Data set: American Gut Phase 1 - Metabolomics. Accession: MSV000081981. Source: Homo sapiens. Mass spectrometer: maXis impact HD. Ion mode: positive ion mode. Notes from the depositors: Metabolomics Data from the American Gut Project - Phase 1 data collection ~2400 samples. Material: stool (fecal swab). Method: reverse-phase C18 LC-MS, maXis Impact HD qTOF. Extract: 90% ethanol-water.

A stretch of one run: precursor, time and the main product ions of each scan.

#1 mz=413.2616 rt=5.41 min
mz_array: [413.2635,411.2011,175.1465,373.2727,159.1158,371.1657,216.1792,353.2243,374.2720,233.1922]
intensity_array: [100,63,42,28,21,18,14,14,13,12]

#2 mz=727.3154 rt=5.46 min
mz_array: [727.3195,725.3355,413.2670,667.2920,607.2786,415.2798,225.1649,668.3080,226.1668,725.4239]
intensity_array: [100,62,60,20,18,17,16,11,9,9]

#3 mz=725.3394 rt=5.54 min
mz_array: [725.3394,605.2908,667.3276,285.1813,545.2796,225.1600,427.2033,665.3198,119.0870,405.2200]
intensity_array: [100,25,23,22,22,20,16,14,12,11]

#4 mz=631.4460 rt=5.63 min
mz_array: [199.1692,631.4469,613.4149,200.1730,133.0852,89.0594,177.1106,614.4210]
intensity_array: [100,16,13,13,6,5,4,4]

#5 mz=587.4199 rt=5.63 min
mz_array: [199.1690,200.1729,569.3895,587.4202,133.0862,89.0596,570.3910]
intensity_array: [100,13,11,10,5,5,5]

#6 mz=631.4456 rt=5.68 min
mz_array: [199.1693,631.4455,613.4162,200.1718,614.4195,133.0856,89.0598]
intensity_array: [100,19,13,13,6,6,5]

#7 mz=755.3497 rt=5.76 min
mz_array: [755.3475,753.3702,633.3329,693.3439,695.3218,575.2737,696.3207,455.2339,752.4049,371.1620]
intensity_array: [100,86,23,23,19,18,16,13,11,9]

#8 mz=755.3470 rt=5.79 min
mz_array: [755.3482,753.3664,695.3288,693.3470,253.1949,696.3406,635.3030,455.2437,753.4946,89.0476]
intensity_array: [100,95,45,33,14,10,9,9,8,8]

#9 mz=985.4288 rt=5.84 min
mz_array: [985.4344,983.4470,371.1599,925.4009,685.3148,145.0966,701.3438,686.3470,363.2328,543.3077]
intensity_array: [100,42,15,12,10,8,8,8,7,6]

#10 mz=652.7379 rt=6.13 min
mz_array: [89.0600,133.0852,177.1109,652.7372,650.7463,645.4043,291.2325,645.0781,651.0838,210.1203]
intensity_array: [100,88,72,67,64,40,33,29,27,27]

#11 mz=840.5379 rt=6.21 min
mz_array: [840.5390,837.5048,838.0070,838.5054,227.2002,836.5831,839.0051,133.0857,228.2052,639.3549]
intensity_array: [100,18,15,7,4,4,3,3,2,2]

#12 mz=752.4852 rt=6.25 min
mz_array: [752.4859,749.4491,551.3066,749.9501,228.2031,227.1993,133.0852,750.4553,89.0593,177.1108]
intensity_array: [100,4,3,3,2,2,2,2,2,2]

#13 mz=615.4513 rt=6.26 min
mz_array: [227.2003,228.2041,615.4507,597.4205,133.0854,89.0594,598.4241,177.1114]
intensity_array: [100,15,15,13,6,5,4,3]

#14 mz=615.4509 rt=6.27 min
mz_array: [227.2004,615.4510,597.4216,228.2039,133.0858,598.4241,89.0592,177.1123]
intensity_array: [100,20,18,16,7,6,5,3]

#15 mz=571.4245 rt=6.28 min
mz_array: [227.2004,228.2039,553.3953,571.4244,133.0860,554.4000,89.0594]
intensity_array: [100,15,14,7,5,5,4]

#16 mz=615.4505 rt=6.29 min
mz_array: [227.2004,228.2038,615.4524,597.4218,133.0855,89.0598,598.4247,177.1122]
intensity_array: [100,16,15,13,6,5,4,3]

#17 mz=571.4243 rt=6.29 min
mz_array: [227.2002,553.3944,228.2037,571.4237,554.3989,133.0859,89.0596]
intensity_array: [100,16,16,9,5,5,4]

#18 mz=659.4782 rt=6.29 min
mz_array: [227.2004,659.4767,228.2038,641.4475,89.0595,133.0856,642.4504,177.1115]
intensity_array: [100,16,16,9,6,6,3,3]

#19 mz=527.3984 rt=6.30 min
mz_array: [227.2004,509.3675,228.2041,527.3982,510.3729,133.0854]
intensity_array: [100,17,16,6,6,4]

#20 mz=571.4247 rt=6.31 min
mz_array: [227.2004,553.3954,228.2036,571.4243,554.3991,89.0596,133.0855]
intensity_array: [100,16,15,9,5,5,4]

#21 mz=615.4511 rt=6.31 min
mz_array: [227.2004,228.2043,615.4506,597.4207,598.4260,133.0851,89.0598]
intensity_array: [100,16,16,15,5,5,4]

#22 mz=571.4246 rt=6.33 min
mz_array: [227.2003,553.3951,228.2037,571.4255,554.3985,133.0856,89.0597]
intensity_array: [100,17,15,9,5,4,4]

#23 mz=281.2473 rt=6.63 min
mz_array: [141.1271,281.2502,123.1164,95.0847,263.2374,97.1016,253.2534,81.0690,111.1189,107.0856]
intensity_array: [100,59,52,42,40,37,30,27,21,20]

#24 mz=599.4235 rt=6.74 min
mz_array: [227.1999,228.2034,599.4199,255.2342,133.0841,177.1115,227.1583,89.0604,557.3629,205.1059]
intensity_array: [100,19,19,12,8,6,6,6,4,3]

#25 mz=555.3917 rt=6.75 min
mz_array: [227.2001,255.2300,553.3053,555.3935,228.2001,89.0595,133.0849,257.2293,509.3689,552.8624]
intensity_array: [100,23,17,17,13,8,8,5,5,4]

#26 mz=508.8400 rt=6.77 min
mz_array: [227.2002,255.2330,133.0873,256.2346,507.3010,89.0639,228.2067,508.8385,177.1128,257.2364]
intensity_array: [100,76,25,24,23,14,13,13,11,9]

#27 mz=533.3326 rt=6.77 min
mz_array: [255.2311,533.3303,531.3864,227.1988,256.2347,89.0581,530.2990,531.3110,211.2069,333.1843]
intensity_array: [100,90,72,25,18,15,14,14,10,9]

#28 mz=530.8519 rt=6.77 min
mz_array: [255.2310,529.2979,256.2324,522.3453,89.0604,177.1126,528.3207,530.8578,303.1076,271.1952]
intensity_array: [100,64,14,12,11,10,8,7,7,5]

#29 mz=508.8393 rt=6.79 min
mz_array: [227.2007,255.2313,228.2016,507.2939,89.0595,256.2353,133.0854,508.8411,465.3510,144.0771]
intensity_array: [100,77,20,18,18,14,11,8,7,5]

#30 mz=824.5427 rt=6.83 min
mz_array: [824.5432,255.2313,256.2350,820.5891,821.5966,595.3276]
intensity_array: [100,3,2,2,2,1]

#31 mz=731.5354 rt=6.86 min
mz_array: [255.2317,731.5356,256.2353,713.5048,133.0853,89.0598]
intensity_array: [100,19,16,8,5,5]

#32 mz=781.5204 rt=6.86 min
mz_array: [779.5138,781.5208]
intensity_array: [100,11]

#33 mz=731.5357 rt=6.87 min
mz_array: [255.2318,731.5346,256.2352,713.5052,133.0851,89.0594,714.5084]
intensity_array: [100,28,18,9,7,5,3]

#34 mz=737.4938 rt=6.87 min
mz_array: [735.4875,737.4948]
intensity_array: [100,10]

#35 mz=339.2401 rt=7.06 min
mz_array: [337.2552,125.1328,188.0845,277.1393,282.2903,337.2259,141.0006]
intensity_array: [100,59,57,50,41,41,33]

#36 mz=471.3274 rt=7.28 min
mz_array: [471.3294,165.1700,357.2661,374.2404,117.0678,133.0842,135.1174,164.9532,469.0228,147.1234]
intensity_array: [100,11,7,7,6,6,6,6,6,5]

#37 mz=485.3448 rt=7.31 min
mz_array: [485.3433,482.3277,373.2198,306.9369,124.0843,192.1830,313.6964,177.1068,412.3768,255.2312]
intensity_array: [100,12,11,11,10,10,9,9,9,8]

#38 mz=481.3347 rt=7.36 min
mz_array: [283.2622,284.2677,89.0595,133.0882,177.1159,479.3282,87.0453,95.0867]
intensity_array: [100,15,13,13,12,8,6,4]

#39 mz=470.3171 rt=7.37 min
mz_array: [283.2633,284.2650,177.1108,239.2392,307.2635,467.3944,137.1335,179.1884,221.1421,255.1356]
intensity_array: [100,38,17,9,9,8,7,6,6,6]

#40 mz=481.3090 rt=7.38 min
mz_array: [481.3062,283.2628,133.0854,89.0597,284.2648,177.1122,479.3360,239.2401,221.1412,124.0791]
intensity_array: [100,85,18,18,17,13,6,4,3,3]

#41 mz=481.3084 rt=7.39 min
mz_array: [481.3076,283.2626,89.0595,133.0852,284.2655,177.1113,239.2359,479.3256,285.2661,87.0440]
intensity_array: [100,55,13,11,11,7,3,3,2,2]

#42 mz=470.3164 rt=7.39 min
mz_array: [283.2614,284.2687,133.0882,188.1039,109.0989,175.1006,239.2352,89.0583,232.1320,467.3265]
intensity_array: [100,21,10,9,8,7,7,7,6,5]

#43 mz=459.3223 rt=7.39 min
mz_array: [283.2626,133.0846,284.2654,177.1120,457.3459,89.0600,124.0808,353.2195,155.0983,95.0860]
intensity_array: [100,23,19,17,13,11,5,4,4,4]

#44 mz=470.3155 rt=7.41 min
mz_array: [283.2635,284.2675,133.0871,467.3062,89.0604,188.1048,177.1093,97.0983,95.0841,85.1035]
intensity_array: [100,22,14,12,11,9,7,6,6,6]

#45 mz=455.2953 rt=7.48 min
mz_array: [455.2997,227.1973,111.0703,351.6918,307.2623,209.2265,275.2780,117.0919,133.0959,202.9580]
intensity_array: [100,10,10,10,9,9,8,8,8,8]

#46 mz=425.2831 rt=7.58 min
mz_array: [425.2840,283.2654,423.3662,309.2838,107.0858,117.0852,149.0175,423.2127,89.0612,259.9984]
intensity_array: [100,8,8,7,6,6,6,5,5,5]

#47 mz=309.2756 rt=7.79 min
mz_array: [309.2774,167.0858,214.8849,125.0964,98.9860,85.1026,268.8321]
intensity_array: [100,10,9,9,7,6,5]

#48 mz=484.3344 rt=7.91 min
mz_array: [311.2933,89.0613,227.2031,267.2653,87.0462,481.3185,110.1030,210.1248,331.8408,123.1170]
intensity_array: [100,22,17,14,12,11,10,10,10,10]

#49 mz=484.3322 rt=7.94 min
mz_array: [311.2946,312.2950,89.0603,267.2625,133.0844,351.1998,171.1367,481.3547,309.2832,221.1349]
intensity_array: [100,15,10,10,9,7,6,6,5,5]

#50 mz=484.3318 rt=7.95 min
mz_array: [311.2955,312.2979,133.0857,89.0593,482.3427,333.1886,267.2698,81.0700,166.0917,177.1188]
intensity_array: [100,20,6,6,4,4,4,3,3,3]

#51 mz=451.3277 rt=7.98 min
mz_array: [311.2937,89.0598,133.0840,177.1120,183.1719,221.1362,171.1357,98.9869,312.3031,267.2750]
intensity_array: [100,26,20,19,11,9,6,6,6,6]

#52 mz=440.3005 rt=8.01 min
mz_array: [311.2950,312.2972,438.5075,85.0995,251.0452,263.1530,111.0836,119.0830,268.2659,133.0845]
intensity_array: [100,57,48,37,37,32,31,29,28,25]

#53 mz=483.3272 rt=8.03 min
mz_array: [483.3268,481.3484,311.2923,115.1114,203.1258,312.2963,175.1409,420.3257,85.1029,95.0856]
intensity_array: [100,20,12,9,8,8,7,6,6,6]

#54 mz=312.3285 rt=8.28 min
mz_array: [310.3092,97.1034,270.2849,266.2346,281.7038,95.0710,153.1247,155.1118,165.0919,85.1012]
intensity_array: [100,92,92,81,75,71,69,67,56,52]

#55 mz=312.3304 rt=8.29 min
mz_array: [312.3258,169.0985,270.8198,268.2863,132.0855,201.1629,146.1072,168.1442,95.0107,209.1646]
intensity_array: [100,6,6,6,6,6,5,5,4,4]

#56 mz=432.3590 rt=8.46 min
mz_array: [98.9841,432.3541,191.1036,152.0839,192.1104,151.0710,127.1142,109.1023,133.0897,116.9897]
intensity_array: [100,29,21,16,11,8,6,5,5,4]

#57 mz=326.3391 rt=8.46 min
mz_array: [326.3396,284.2945,285.3003,84.0790,249.2562,229.1815,174.9622,173.1338,281.0403,97.1023]
intensity_array: [100,41,21,9,9,8,7,7,6,6]

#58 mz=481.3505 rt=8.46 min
mz_array: [481.3548,87.0439,227.1952,83.0871,144.0877,211.8901,209.1258,124.9399,175.1387,364.2953]
intensity_array: [100,25,12,11,10,9,9,8,8,8]

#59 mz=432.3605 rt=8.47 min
mz_array: [98.9837,191.1075,432.3606,164.0814,116.9976,430.2858,118.1180,210.9917,85.1017,201.1564]
intensity_array: [100,20,18,15,12,11,10,10,8,8]

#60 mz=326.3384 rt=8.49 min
mz_array: [284.2946,326.3401,285.2975,324.3244,96.0845,286.3193,123.1129,195.1857,151.1473,205.1021]
intensity_array: [100,38,13,11,5,4,4,4,4,3]

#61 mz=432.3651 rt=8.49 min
mz_array: [98.9840,191.1030,178.9950,151.0737,229.0001,164.0824,180.9733,197.0147,80.9743,396.3327]
intensity_array: [100,26,19,17,15,12,11,9,8,8]

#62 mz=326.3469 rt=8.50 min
mz_array: [284.2936,326.3421,285.2962,324.3353,133.9647,145.1068,174.9925,84.0801,186.1150,266.2851]
intensity_array: [100,41,26,6,5,5,5,4,4,4]

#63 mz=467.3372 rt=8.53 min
mz_array: [467.3372,227.1999,465.3044,236.1001,372.0254,421.3076,459.8620,117.0889,123.1169,89.0590]
intensity_array: [100,10,9,7,7,6,6,5,5,5]

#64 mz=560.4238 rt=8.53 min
mz_array: [557.4415,558.4404,117.0908,175.1339,173.1507,311.2978,115.1135,291.2217,86.0602,233.1822]
intensity_array: [100,44,22,14,10,10,9,6,5,5]

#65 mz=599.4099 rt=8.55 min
mz_array: [599.4139,597.4367,579.4951,133.0838,580.5162,596.4760,227.1989,596.5242,99.0813,89.0575]
intensity_array: [100,6,4,4,3,3,3,3,2,2]

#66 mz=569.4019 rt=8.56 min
mz_array: [569.4058,117.0895,115.1109,233.1747,173.1508,175.1313,231.1934,185.1364,566.4134,567.3502]
intensity_array: [100,28,20,10,9,8,7,7,6,6]

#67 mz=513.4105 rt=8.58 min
mz_array: [513.4119,511.3625,175.1374,142.0311,133.0875,510.5516,511.2897,511.4059,270.7083,176.1379]
intensity_array: [100,46,5,3,3,3,3,2,2,2]

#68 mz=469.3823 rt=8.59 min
mz_array: [469.3856,467.3358,451.3591,133.0854,223.2081,466.5349,467.5342,155.0120,340.0500,274.1676]
intensity_array: [100,42,6,4,4,4,4,4,3,3]

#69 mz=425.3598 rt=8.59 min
mz_array: [425.3553,294.9117,135.1141,378.0896,88.0502,153.0674,423.3340,423.4041,155.0125,173.1586]
intensity_array: [100,10,9,9,8,8,8,8,8,8]

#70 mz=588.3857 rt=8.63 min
mz_array: [227.1987,588.3846,228.2029,585.4302,586.0405,233.1838,117.0905,87.0434,586.4413,310.3090]
intensity_array: [100,80,39,29,23,13,12,10,10,10]

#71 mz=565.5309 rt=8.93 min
mz_array: [283.2693,282.2800,265.2537,310.3099,327.3380,563.3708,125.0989,547.5103,123.1153,562.3238]
intensity_array: [100,81,76,42,36,29,24,24,20,19]

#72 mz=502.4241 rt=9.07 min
mz_array: [502.4285,458.4097,265.1871,458.3492,331.2997,383.2727,117.0895,262.1689,181.1213,193.1944]
intensity_array: [100,26,19,19,18,15,15,15,14,14]

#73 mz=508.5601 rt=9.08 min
mz_array: [284.2916,256.2622,340.3739,255.2137,89.0737,200.1991,116.1109,266.0962,331.3560,117.0903]
intensity_array: [100,77,46,42,41,37,36,33,33,32]

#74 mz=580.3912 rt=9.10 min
mz_array: [580.3911,255.2323,117.0902,547.1932,265.2544,299.3102,245.1649,564.5420,324.2905,256.2314]
intensity_array: [100,37,35,34,25,21,17,17,15,15]

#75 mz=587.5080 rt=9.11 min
mz_array: [587.5059,117.0894,558.0107,87.0453,585.4677,584.7768,186.1200,211.2003,291.2281,108.0847]
intensity_array: [100,17,14,14,13,10,9,8,8,7]

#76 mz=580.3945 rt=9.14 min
mz_array: [580.3915,324.2940,255.2290,577.3853,282.2821,296.2578,310.3051,297.2839,227.2020,311.2943]
intensity_array: [100,27,25,17,16,15,13,13,12,11]

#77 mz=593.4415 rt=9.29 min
mz_array: [117.0911,352.2553,175.1297,310.3063,302.2027,233.1752,81.0322,590.0669,291.7146,327.3293]
intensity_array: [100,53,41,26,24,20,16,16,15,15]

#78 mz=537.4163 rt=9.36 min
mz_array: [282.2778,537.4166,283.2849,203.1276,534.5683,281.2957,254.2507,299.2975,300.3064,535.5613]
intensity_array: [100,86,25,19,17,14,13,13,12,10]

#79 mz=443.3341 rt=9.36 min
mz_array: [443.3312,307.2952,440.5089,139.0750,231.1245,199.1142,87.0442,273.1864,283.1398,399.2284]
intensity_array: [100,41,36,32,31,27,26,25,25,23]

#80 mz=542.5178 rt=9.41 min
mz_array: [524.5045,542.5177,270.2805,526.5100,525.5042,252.2671,506.4914,256.2657,111.1129,240.2665]
intensity_array: [100,96,33,26,26,18,14,11,11,10]

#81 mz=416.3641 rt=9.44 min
mz_array: [416.3644,151.0751,152.0804,191.1084,150.0675,177.0900,205.1210,123.0791,85.1024,153.0806]
intensity_array: [100,59,12,12,6,6,6,5,3,2]

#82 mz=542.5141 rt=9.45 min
mz_array: [524.5048,542.5179,525.5035,270.2794,252.2685,271.2809,526.5118,253.2775,240.2665,87.0426]
intensity_array: [100,72,43,37,26,12,9,9,8,8]

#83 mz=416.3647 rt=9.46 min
mz_array: [416.3644,151.0750,191.1079,177.0916,152.0796,150.0679,205.1216,123.0824,135.0863,138.0658]
intensity_array: [100,52,11,9,9,6,4,3,2,2]

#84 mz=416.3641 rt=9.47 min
mz_array: [416.3651,151.0751,191.1069,177.0895,205.1246,152.0784,123.0779,150.0667,135.0785,219.1348]
intensity_array: [100,53,20,8,7,5,5,4,3,3]

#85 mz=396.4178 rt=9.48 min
mz_array: [396.4221,144.1389,209.1355,299.1734,310.3043,87.0465,167.1424,284.2828,394.2143,237.1267]
intensity_array: [100,6,5,5,5,4,4,4,4,4]

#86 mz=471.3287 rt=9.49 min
mz_array: [471.3290,435.1851,400.3605,153.0862,149.0971,240.2285,312.1416,469.3190,468.3795,187.1519]
intensity_array: [100,12,9,7,7,6,6,6,5,5]

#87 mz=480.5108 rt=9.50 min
mz_array: [480.5175,87.0423,411.2124,98.9840,95.0833,173.1220,287.1720,227.2036,145.1017,283.2893]
intensity_array: [100,23,10,9,8,8,8,8,7,7]

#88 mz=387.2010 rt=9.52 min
mz_array: [385.3463,109.0635,97.0638,387.1991,385.2921,110.0689,123.0808,367.3386,79.0532,173.1318]
intensity_array: [100,25,21,18,5,5,5,4,4,3]

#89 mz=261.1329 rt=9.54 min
mz_array: [261.1320,158.0612,244.1670]
intensity_array: [100,7,6]

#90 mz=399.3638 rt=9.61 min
mz_array: [399.3654,109.0648,97.0637,299.1627,145.0994,381.3534,101.0960,397.2534,135.1137,81.0710]
intensity_array: [100,12,11,11,9,9,7,7,7,6]

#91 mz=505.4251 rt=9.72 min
mz_array: [505.4233,503.2863,254.2480,282.2797,457.2794,197.1622,338.3580,299.3114,310.3059,153.1306]
intensity_array: [100,93,32,18,13,11,10,10,10,9]

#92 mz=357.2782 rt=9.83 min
mz_array: [357.2729,147.1169,145.1001,175.1496,189.1238,196.1299,185.1306,143.0825,107.0852,276.1985]
intensity_array: [100,20,19,13,13,12,12,10,10,9]

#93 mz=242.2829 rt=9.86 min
mz_array: [242.2856,85.1011,111.1000,99.1145,83.0820,100.8908]
intensity_array: [100,12,5,5,5,3]

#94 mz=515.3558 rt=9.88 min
mz_array: [515.3574,281.8182,270.2927,512.3845,238.1337,84.0448,229.2145,200.1004,311.2911,513.3247]
intensity_array: [100,7,7,6,6,6,6,5,5,5]

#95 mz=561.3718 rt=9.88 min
mz_array: [559.3833,310.3099,137.1329,282.2786,279.2382,124.0932,515.3132,261.2146,125.0736,137.0625]
intensity_array: [100,24,15,13,12,9,8,8,7,7]

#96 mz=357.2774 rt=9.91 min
mz_array: [357.2786,147.1214,207.1384,167.1092,355.2796,355.2380,161.1324,205.1523,163.1497,232.0033]
intensity_array: [100,16,15,14,13,12,12,11,10,10]

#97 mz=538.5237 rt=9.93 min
mz_array: [264.2682,282.2783,299.3080,281.2882,265.2662,522.5105,520.5097,521.5097,502.4836,536.4343]
intensity_array: [100,72,22,22,20,16,15,15,13,11]

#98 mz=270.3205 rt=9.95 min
mz_array: [211.1754,137.1316,81.0685,251.2389,181.0020]
intensity_array: [100,83,67,64,45]

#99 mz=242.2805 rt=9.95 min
mz_array: [242.2830,85.1007,124.0844]
intensity_array: [100,11,5]

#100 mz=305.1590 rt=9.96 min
mz_array: [305.1571,303.1009,257.1984,264.2391,287.1018,91.0532,303.1391,245.1067]
intensity_array: [100,13,13,9,9,7,6,5]
